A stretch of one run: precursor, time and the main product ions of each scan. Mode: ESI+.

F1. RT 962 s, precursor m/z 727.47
48.62 7
83.98 8
160.04 8
206.02 7
287.15 6
301.15 8
351.14 8
402.93 7
406.75 7
497.75 6
535.31 7
586.58 7
610.41 7
637.16 6
723.43 7
724.79 7
727.32 10
727.45 100

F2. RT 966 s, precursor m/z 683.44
101.80 3
214.12 4
292.87 4
301.14 4
315.18 3
406.22 4
409.17 4
428.79 4
446.40 3
457.45 3
463.24 3
604.96 4
615.19 3
649.94 3
680.66 3
681.44 5
683.08 4
683.43 100

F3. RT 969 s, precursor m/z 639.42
153.05 3
199.09 3
199.11 5
212.33 3
213.11 4
226.95 3
228.13 4
275.11 4
286.93 4
299.05 3
430.27 4
553.37 5
599.28 3
604.37 3
636.38 3
636.48 3
637.89 5
639.41 100

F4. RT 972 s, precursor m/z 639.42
199.11 3
200.10 3
226.95 3
288.00 3
366.22 3
397.30 3
442.17 3
459.10 3
475.30 4
553.29 5
575.43 3
599.21 3
600.46 3
603.05 3
636.58 3
637.91 3
639.41 100
639.52 3

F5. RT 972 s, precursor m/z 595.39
127.03 4
141.05 4
244.13 5
245.10 4
303.14 3
308.34 4
317.40 3
321.54 4
329.91 3
360.22 3
408.66 5
434.65 3
441.80 3
509.34 4
548.22 3
591.75 3
592.42 4
595.38 100

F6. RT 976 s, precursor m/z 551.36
57.79 1
127.03 1
156.07 2
158.97 1
168.22 1
194.96 1
226.69 1
226.95 2
243.11 2
269.30 1
311.88 1
363.93 1
444.73 1
527.29 1
538.48 1
551.24 2
551.28 2
551.35 100

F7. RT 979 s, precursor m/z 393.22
56.37 11
138.62 9
145.05 10
146.04 11
173.08 9
228.14 9
239.17 9
249.17 15
277.63 10
281.09 12
288.77 10
356.81 9
373.15 11
375.30 20
391.18 10
393.21 100
393.27 9
393.31 13

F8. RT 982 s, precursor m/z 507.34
113.06 5
127.11 5
142.06 5
153.09 5
174.46 5
177.57 5
199.12 4
226.94 4
230.11 5
243.12 5
248.07 5
297.16 4
351.88 5
352.24 5
411.29 5
422.23 5
507.21 5
507.33 100

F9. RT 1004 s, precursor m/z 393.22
64.37 8
88.83 6
95.79 7
101.93 7
115.06 6
118.05 6
124.07 8
138.13 5
152.07 14
153.07 12
154.08 6
271.53 7
308.92 6
365.23 6
390.30 33
391.30 13
393.21 100
393.30 14

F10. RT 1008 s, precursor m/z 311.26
109.39 3
132.51 4
146.31 3
166.27 4
174.65 3
177.16 3
177.56 3
193.25 3
241.40 4
241.73 3
247.20 4
254.20 3
255.15 3
309.13 5
309.20 23
311.14 3
311.21 12
311.25 100

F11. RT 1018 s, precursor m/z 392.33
98.81 10
126.14 8
142.08 8
151.10 8
156.18 9
170.09 10
172.11 28
181.10 8
198.14 8
216.17 10
219.17 8
219.39 9
254.19 9
268.21 15
286.91 9
353.49 10
385.06 12
392.33 100

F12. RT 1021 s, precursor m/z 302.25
45.56 21
64.50 20
92.00 20
95.40 29
148.96 24
163.51 31
169.63 25
185.43 20
195.12 20
207.00 21
215.62 24
232.98 21
233.47 20
275.17 21
290.34 21
294.73 22
297.62 28
302.25 100

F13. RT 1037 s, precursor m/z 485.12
222.98 4
267.93 5
334.82 4
357.35 4
358.34 5
389.21 4
407.37 5
420.22 4
443.26 4
461.33 4
469.33 4
481.24 8
482.29 8
482.81 5
483.35 5
483.39 5
483.43 5
485.11 100

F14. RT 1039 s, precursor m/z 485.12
206.89 1
217.10 1
236.22 1
319.57 1
333.22 1
349.17 2
357.35 2
406.49 1
420.56 1
441.29 2
462.50 1
482.27 1
482.35 2
482.79 2
483.29 2
483.44 1
485.11 100
485.31 2

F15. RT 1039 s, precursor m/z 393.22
109.01 11
182.44 9
212.72 11
250.17 11
262.17 14
263.18 9
277.19 9
278.13 9
282.77 11
323.19 9
326.28 11
329.24 10
330.18 10
371.22 9
391.30 10
393.21 100
393.29 9
393.32 11

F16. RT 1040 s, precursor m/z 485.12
180.77 1
205.61 1
209.09 1
214.96 1
251.06 1
270.16 1
272.77 1
281.04 1
321.37 1
403.01 1
441.29 2
475.41 1
476.55 1
477.56 1
482.79 2
483.28 2
485.11 100
485.34 1

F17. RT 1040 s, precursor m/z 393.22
99.71 7
109.86 8
133.10 8
138.34 8
179.97 7
207.17 9
210.60 8
239.19 7
285.15 7
306.11 7
309.09 8
323.19 12
329.26 8
375.22 9
381.31 7
391.31 8
393.20 100
393.26 7

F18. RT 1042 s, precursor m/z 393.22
113.84 8
149.01 9
157.10 6
186.07 7
200.88 7
213.00 7
261.12 6
262.17 13
273.64 6
323.19 21
324.21 8
342.03 9
350.63 7
371.55 6
392.88 7
393.21 100
393.27 13
393.33 6

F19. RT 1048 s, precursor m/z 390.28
62.18 64
73.43 47
81.17 44
126.79 64
133.92 47
148.60 44
149.02 98
150.50 41
162.40 45
168.04 45
181.55 62
184.89 100
206.92 43
223.51 43
252.88 43
310.38 44
345.20 41
351.02 55

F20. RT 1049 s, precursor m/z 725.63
87.26 7
200.08 6
270.97 6
279.12 7
294.94 7
311.47 6
339.25 6
359.07 8
374.30 100
375.30 9
375.37 6
376.31 14
524.82 6
555.84 6
620.39 6
685.43 17
722.46 21
723.47 6

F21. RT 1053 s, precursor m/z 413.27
57.73 4
108.82 4
126.14 5
139.00 4
192.19 4
202.07 5
207.10 5
217.16 5
301.14 4
309.23 4
337.21 4
349.19 5
371.16 8
390.21 5
410.38 8
413.09 5
413.19 5
413.26 100

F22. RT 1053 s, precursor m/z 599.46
71.94 6
158.97 7
222.14 9
257.19 7
266.27 6
276.73 6
328.95 7
346.16 7
393.83 8
414.26 7
498.93 9
533.32 8
543.41 7
545.46 7
555.16 7
563.19 7
599.37 9
599.45 100

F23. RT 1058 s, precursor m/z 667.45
159.94 9
226.98 9
246.56 8
254.64 9
268.81 10
355.82 10
495.27 12
535.35 13
548.76 9
579.30 11
596.00 9
599.45 100
600.45 70
601.44 20
601.48 10
603.44 10
621.43 25
622.43 8

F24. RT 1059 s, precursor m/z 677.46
83.27 10
106.96 8
130.93 10
201.04 11
265.96 9
274.30 9
374.31 11
421.37 11
599.48 11
611.12 8
614.41 9
615.98 12
657.64 9
659.39 9
675.66 11
677.33 9
677.45 100
677.67 9

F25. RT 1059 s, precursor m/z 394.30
132.91 19
140.46 23
144.09 18
149.02 26
150.02 22
235.14 19
249.16 18
276.05 23
298.30 23
306.54 18
342.58 27
355.22 19
374.82 19
379.32 28
392.38 19
392.52 19
394.21 100
394.30 57

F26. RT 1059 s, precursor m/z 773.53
120.09 4
127.04 4
173.08 4
192.18 5
226.95 6
301.22 5
311.25 6
311.29 5
356.27 4
362.93 5
430.91 7
495.29 10
496.29 10
519.29 9
599.43 4
599.48 4
771.87 5
773.51 100

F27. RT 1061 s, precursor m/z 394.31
73.66 26
132.01 21
178.16 22
184.88 21
224.21 24
226.62 20
261.12 21
265.16 28
273.54 21
303.35 21
306.73 21
310.33 23
333.19 25
356.34 26
379.35 24
392.17 21
394.21 100
394.29 75

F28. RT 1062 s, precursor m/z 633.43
158.96 17
226.95 32
270.99 8
281.64 10
297.23 9
303.19 10
330.38 10
341.26 9
362.93 18
397.57 9
430.91 35
461.32 9
515.43 8
545.37 9
561.25 8
570.37 8
631.86 10
633.42 100

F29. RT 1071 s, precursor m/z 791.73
76.68 8
174.93 8
196.15 7
226.94 7
265.96 8
355.26 6
362.93 7
388.86 6
423.21 10
497.31 6
583.77 7
615.52 8
653.02 7
678.15 8
789.50 8
789.72 6
791.51 7
791.72 100

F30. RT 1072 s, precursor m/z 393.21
45.76 5
101.06 6
105.07 6
109.10 7
110.96 5
111.08 6
149.02 8
183.61 5
244.09 5
322.25 6
323.20 6
324.18 6
354.47 6
381.07 6
391.23 5
391.28 9
393.20 100
393.30 11

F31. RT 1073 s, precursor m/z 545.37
189.16 9
221.64 10
288.97 10
313.25 9
329.25 9
329.73 9
407.97 9
409.17 9
449.85 12
511.32 11
542.33 10
542.85 12
543.11 11
543.14 9
543.30 9
543.37 9
543.41 13
545.36 100

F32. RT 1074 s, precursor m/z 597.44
55.28 1
148.30 1
217.10 1
226.95 2
271.27 1
306.25 1
362.92 1
401.25 1
435.38 3
436.39 2
457.27 1
458.12 1
573.53 1
574.90 1
585.41 1
595.28 1
597.43 100
597.60 1

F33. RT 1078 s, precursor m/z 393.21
67.03 5
132.00 4
149.03 4
175.15 5
190.54 4
199.03 5
209.09 4
226.95 6
236.31 5
240.08 4
243.12 4
247.25 4
260.42 4
333.19 5
354.77 4
391.20 5
391.28 10
393.21 100

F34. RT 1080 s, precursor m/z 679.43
146.12 4
165.16 5
215.14 4
217.12 4
244.67 5
252.89 5
326.08 5
402.21 5
431.26 5
473.12 6
524.27 5
635.80 4
659.59 4
675.68 7
677.43 10
677.65 7
679.42 100
679.61 6

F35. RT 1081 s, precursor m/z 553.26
73.85 10
76.23 8
129.25 9
150.36 9
172.17 9
219.04 9
238.85 9
251.27 9
299.19 100
299.92 8
300.20 15
303.22 8
401.30 10
419.19 9
521.30 9
533.50 9
553.25 94
553.45 15

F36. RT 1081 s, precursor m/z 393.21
47.60 5
57.02 5
112.99 5
121.10 6
130.63 6
151.82 5
155.01 5
179.18 5
194.99 5
202.95 5
231.32 5
237.12 5
253.21 5
259.73 6
321.09 5
378.33 7
393.13 5
393.21 100

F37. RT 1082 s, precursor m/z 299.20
90.78 3
122.05 3
163.04 3
177.12 3
200.10 3
207.14 4
207.28 3
211.37 3
223.71 3
231.20 4
251.20 3
271.50 3
283.18 7
297.21 3
297.25 3
297.29 3
299.11 3
299.19 100

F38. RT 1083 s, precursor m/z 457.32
81.51 9
210.18 8
221.15 8
252.88 8
262.70 9
295.88 7
315.23 15
315.27 8
405.31 8
417.11 10
420.99 7
437.40 9
437.73 7
438.40 8
454.33 9
454.50 7
455.31 37
457.31 100

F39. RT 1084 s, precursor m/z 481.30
125.10 17
217.10 11
267.14 11
321.33 17
322.70 11
355.22 28
421.36 27
421.44 11
448.24 11
460.50 14
461.43 76
462.43 36
475.51 11
479.34 11
479.44 97
481.29 100
481.38 12
481.44 13

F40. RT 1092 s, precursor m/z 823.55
158.97 9
175.12 8
178.99 8
393.22 8
411.20 7
441.31 7
441.34 8
441.86 9
442.89 8
492.30 8
617.37 9
683.99 10
788.75 9
809.64 7
821.62 8
821.73 11
823.54 100
823.70 21

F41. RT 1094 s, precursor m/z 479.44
125.10 9
171.41 10
199.00 10
225.14 9
318.93 10
321.32 13
322.33 14
351.27 9
376.29 9
391.30 9
421.36 15
422.36 16
423.37 22
461.43 43
462.43 22
463.43 9
479.18 9
479.44 100

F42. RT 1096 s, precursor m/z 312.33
94.85 6
101.10 9
102.09 5
111.15 5
114.55 6
116.32 6
133.03 7
167.64 9
178.06 6
239.94 7
247.96 6
273.19 5
274.12 7
295.21 7
298.14 6
299.15 7
308.79 6
312.32 100

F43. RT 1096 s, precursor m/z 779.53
184.07 7
197.98 6
227.96 7
306.89 7
337.29 9
345.26 10
367.34 7
413.01 7
469.38 7
473.68 6
479.34 6
507.81 6
558.24 6
635.88 7
671.62 7
739.08 6
762.69 7
779.51 100

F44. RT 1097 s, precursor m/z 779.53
118.13 8
119.12 7
173.08 7
184.07 7
191.94 7
226.95 7
286.00 8
311.32 6
375.29 7
377.30 6
417.19 7
423.16 7
427.38 7
520.17 7
529.92 7
767.13 10
779.24 8
779.51 100

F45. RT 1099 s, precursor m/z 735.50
140.96 9
160.12 11
261.12 8
270.98 10
455.30 9
456.30 9
457.31 10
464.19 10
475.39 9
625.52 9
632.00 10
634.90 10
641.50 9
669.32 9
715.34 9
733.47 12
735.21 9
735.48 100

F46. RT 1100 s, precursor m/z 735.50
165.04 7
223.11 8
226.95 19
236.15 22
267.09 8
421.36 8
430.91 13
455.30 11
474.40 8
474.72 9
517.36 8
664.47 8
669.03 8
686.45 9
689.48 8
731.59 8
733.57 18
735.48 100

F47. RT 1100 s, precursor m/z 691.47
173.08 9
293.17 9
333.22 11
347.25 9
376.33 10
436.32 9
487.33 9
533.49 9
606.98 10
625.88 9
674.64 12
687.54 9
688.56 16
689.63 20
691.33 12
691.46 100
691.56 9
691.62 19

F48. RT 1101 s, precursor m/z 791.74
130.16 5
313.13 5
325.21 5
336.92 5
349.18 5
374.30 5
401.95 5
549.55 6
566.87 5
589.53 5
606.78 5
640.75 5
753.56 5
781.12 5
787.51 5
787.80 5
788.50 5
791.72 100

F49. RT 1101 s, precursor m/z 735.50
96.04 10
135.01 10
145.55 9
155.14 8
217.10 8
226.94 15
249.85 9
294.94 9
320.27 9
322.88 8
362.91 11
427.29 9
455.31 12
457.36 11
475.37 8
498.36 9
731.73 9
735.49 100

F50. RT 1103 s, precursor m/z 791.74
129.99 4
200.95 7
271.09 4
287.08 5
371.18 5
376.33 8
379.31 5
415.89 5
433.15 5
455.31 4
471.85 4
539.46 5
546.85 4
581.29 5
678.94 5
686.94 5
694.90 5
791.72 100

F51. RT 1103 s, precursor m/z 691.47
161.01 8
193.81 10
226.96 11
290.50 8
337.13 7
378.31 9
405.34 8
426.46 8
427.28 8
532.48 11
554.85 8
638.45 7
668.28 8
671.61 8
689.14 8
689.63 9
691.18 8
691.45 100

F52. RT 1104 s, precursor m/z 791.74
184.08 4
213.99 4
226.95 7
236.15 4
248.89 5
313.26 4
319.91 5
329.23 4
362.93 5
363.28 4
376.32 10
431.92 5
455.31 24
456.30 5
495.30 4
757.41 4
791.61 6
791.72 100

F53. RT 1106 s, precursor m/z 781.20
165.09 10
226.95 13
291.89 9
340.29 10
360.33 15
376.06 10
376.32 14
441.30 29
445.33 15
447.25 11
566.77 10
667.58 10
717.77 10
777.53 9
777.97 9
779.51 35
781.19 100
781.53 11

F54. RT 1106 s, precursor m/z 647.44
86.37 11
117.43 10
129.05 8
136.10 8
196.72 9
227.79 11
307.21 9
308.31 8
315.16 9
340.37 9
376.32 21
418.30 8
442.88 10
510.18 8
539.38 8
556.63 8
645.50 8
647.43 100

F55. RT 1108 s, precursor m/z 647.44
158.96 13
212.07 6
215.07 7
226.95 7
287.46 6
298.88 7
306.90 8
307.12 6
310.32 7
311.25 6
315.16 6
376.32 8
444.83 6
447.37 7
564.18 8
601.46 6
645.53 7
647.43 100

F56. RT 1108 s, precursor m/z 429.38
74.67 11
91.96 11
135.04 11
149.10 12
158.97 17
163.11 16
165.09 49
194.42 11
205.12 16
221.13 11
226.95 35
226.99 10
315.28 11
344.33 11
360.32 36
361.33 22
427.30 28
429.37 100

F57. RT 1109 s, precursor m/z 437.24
65.03 10
99.06 8
100.07 13
106.62 10
163.48 11
184.03 15
212.06 9
259.25 9
321.33 13
339.35 16
357.35 21
371.16 11
384.18 9
394.25 11
421.36 15
434.36 14
435.33 12
437.23 100

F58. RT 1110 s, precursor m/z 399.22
93.26 6
121.10 5
125.10 5
138.56 5
181.55 5
188.74 5
195.44 6
241.25 5
300.14 5
302.81 4
321.32 8
338.34 28
339.35 10
360.32 8
379.33 5
397.32 8
399.21 100
399.30 4

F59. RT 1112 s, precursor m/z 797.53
97.03 7
158.96 11
173.84 8
325.21 15
362.93 7
455.32 15
456.31 19
457.33 13
519.30 19
520.29 14
592.82 8
793.73 26
793.88 9
794.53 15
794.73 29
795.72 12
797.15 10
797.51 100

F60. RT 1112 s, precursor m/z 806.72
129.99 6
146.12 7
161.13 5
265.96 6
357.25 5
360.32 25
361.33 7
376.32 12
467.32 13
469.36 100
470.36 34
471.37 6
634.88 4
805.20 4

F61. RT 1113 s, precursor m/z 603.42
107.37 5
129.99 5
158.97 4
173.08 11
198.95 4
217.10 4
263.18 4
266.16 4
402.00 4
469.38 4
524.37 5
591.70 4
599.86 4
600.36 7
600.93 4
601.43 7
601.48 8
603.41 100

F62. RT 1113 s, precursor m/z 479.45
99.06 17
108.71 11
125.11 19
153.12 12
180.16 11
225.14 15
321.33 20
394.26 17
395.27 12
396.26 17
421.36 25
441.29 20
461.42 59
462.43 32
463.42 11
477.32 16
479.31 52
479.44 100

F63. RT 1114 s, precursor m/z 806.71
129.98 5
280.84 6
344.04 5
360.32 19
361.33 11
376.31 12
399.20 8
431.18 7
467.32 11
467.38 8
468.31 6
469.36 100
469.94 5
470.37 28
495.29 6
803.81 5
804.59 5
806.74 7

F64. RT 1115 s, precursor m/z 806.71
86.71 5
95.27 5
135.00 5
205.74 5
226.15 6
226.95 8
333.94 5
360.32 27
361.32 6
376.32 5
440.63 5
467.39 8
469.36 100
470.37 21
471.37 6
735.53 7
796.46 5
806.75 6

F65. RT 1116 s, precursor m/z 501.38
51.50 11
90.98 12
124.11 9
158.96 8
162.91 9
173.08 8
182.06 7
219.11 9
226.95 30
294.94 8
360.36 9
361.21 7
373.50 8
394.25 14
459.23 7
498.28 9
499.36 8
501.37 100

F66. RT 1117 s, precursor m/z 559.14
158.97 1
241.18 2
288.96 1
301.21 1
353.40 1
362.94 1
373.11 2
392.06 1
403.13 1
413.20 1
433.49 1
541.45 2
554.36 2
557.37 1
557.47 2
559.13 100
559.38 54
559.51 2

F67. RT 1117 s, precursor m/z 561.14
559.13 100
559.38 44
561.13 33
561.40 5

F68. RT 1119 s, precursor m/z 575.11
95.09 10
173.08 13
218.19 9
239.11 9
247.13 9
285.15 9
371.16 10
391.07 10
421.20 10
442.32 11
540.34 22
572.48 10
573.40 13
573.52 14
575.10 100
575.37 15
575.41 15
575.48 13

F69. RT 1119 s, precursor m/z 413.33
106.81 5
124.06 7
197.22 6
217.81 6
295.16 6
296.30 5
338.28 5
349.19 5
357.30 6
360.24 5
371.16 8
371.20 6
409.28 6
410.15 6
410.30 5
411.32 8
411.72 6
413.32 100

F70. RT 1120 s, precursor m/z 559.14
221.77 1
270.17 1
311.18 1
352.90 2
440.07 1
446.89 1
476.15 1
489.37 1
490.39 1
502.11 1
512.23 1
557.11 1
557.35 1
557.43 1
558.97 1
559.13 100
559.38 18
559.48 2

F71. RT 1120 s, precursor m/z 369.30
86.10 4
134.82 4
140.96 4
171.13 4
177.12 4
234.93 5
243.48 5
285.01 4
288.71 4
301.14 4
307.20 4
313.99 4
355.07 9
357.07 4
363.46 5
367.17 5
367.28 7
369.30 100

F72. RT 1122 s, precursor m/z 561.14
66.35 10
129.99 22
153.13 10
161.10 12
226.95 11
302.20 10
312.90 11
431.28 10
496.83 11
513.58 13
555.75 11
556.28 12
558.89 10
559.13 85
559.38 100
561.05 11
561.12 50
561.49 23

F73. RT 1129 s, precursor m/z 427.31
90.77 11
154.92 11
158.96 17
171.07 8
179.96 10
226.95 62
237.15 9
249.31 9
287.27 9
294.94 8
298.16 10
311.29 9
345.23 10
360.16 8
369.20 9
374.32 10
425.31 8
427.30 100

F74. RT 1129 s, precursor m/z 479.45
71.35 11
108.04 11
189.86 12
225.14 20
250.19 18
251.17 22
267.19 16
321.32 19
322.33 13
328.17 11
421.38 27
438.31 13
439.14 11
441.31 13
461.43 49
462.43 24
479.32 11
479.44 100

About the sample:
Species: Peltigera hymenina (lichen)
MS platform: maXis
Study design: Surface scrapes from 110 spots of a single Peltigera lichen piece were extracted and analysed by LC-MS/MS to map small molecules and assign them to the microbial producers. The runs are spatial samples of one specimen, with no treatment groups.
Preparation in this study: Lichen surface scraped with a needle, extracted with organic solvent (50:50 acetonitrile/water), analysed by UHPLC on a C18 column with Maxis Q-TOF, positive ESI, data-dependent MS/MS.
Material: lichen surface scrape
Method: UHPLC C18, Maxis Q-TOF, positive ESI
Extract: 50:50 acetonitrile/water
Dataset: Peltigera sp Lichen Average Surface Scrape
